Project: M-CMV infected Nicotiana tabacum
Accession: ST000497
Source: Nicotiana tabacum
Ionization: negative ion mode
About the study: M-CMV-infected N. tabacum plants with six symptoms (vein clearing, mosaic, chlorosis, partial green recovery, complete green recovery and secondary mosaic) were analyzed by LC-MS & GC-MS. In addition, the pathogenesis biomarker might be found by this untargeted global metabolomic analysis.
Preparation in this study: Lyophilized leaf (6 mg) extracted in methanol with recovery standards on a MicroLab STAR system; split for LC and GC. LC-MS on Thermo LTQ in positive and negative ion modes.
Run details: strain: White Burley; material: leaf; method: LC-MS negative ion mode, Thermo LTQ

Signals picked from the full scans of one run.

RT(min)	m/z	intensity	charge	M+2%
5.64	808.7	9.0e3	-	-
5.64	637.6	8.1e3	-	-
5.65	349.1	6.4e4	1	-
5.65	269.4	6.3e4	1	-
5.65	717.7	3.0e4	-	-
5.65	333.4	2.6e4	-	-
5.65	645.8	2.5e4	-	-
5.65	659.8	1.8e4	-	-
5.65	380.7	1.3e4	-	-
5.65	373.5	1.0e4	-	-
5.65	341.5	7.8e3	-	-
5.66	299.5	9.5e4	1	15
5.66	302.7	4.2e4	1	-
5.66	861.7	2.3e4	-	-
5.66	789.7	1.8e4	-	-
5.66	348.5	1.6e4	-	-
5.66	860.8	1.3e4	-	-
5.66	92.1	1.2e4	-	-
5.66	615.5	9.6e3	-	-
5.66	663.6	8.9e3	-	-
5.66	829.4	7.6e3	1	-
5.66	219.2	1.1e5	1	2
5.66	499.5	8.2e4	1	8
5.66	476.4	3.8e4	1	-
5.66	297.4	2.1e4	-	-
5.66	363.5	1.7e4	-	-
5.66	471.5	1.4e4	-	-
5.66	392.9	1.2e4	-	-
5.66	617.6	1.1e4	1	-
5.66	106.2	9.4e3	-	-
5.67	727.6	3.5e4	1	15
5.67	832.7	2.2e4	-	-
5.67	327.4	8.6e3	-	-
5.67	339.5	7.6e3	1	-
5.68	336.5	3.0e4	1	8
5.68	411.9	1.9e4	1	-
5.68	863.4	1.1e4	-	-
5.68	269.3	1.4e5	1	4
5.68	940.6	4.9e4	1	11
5.68	677.5	2.2e4	-	-
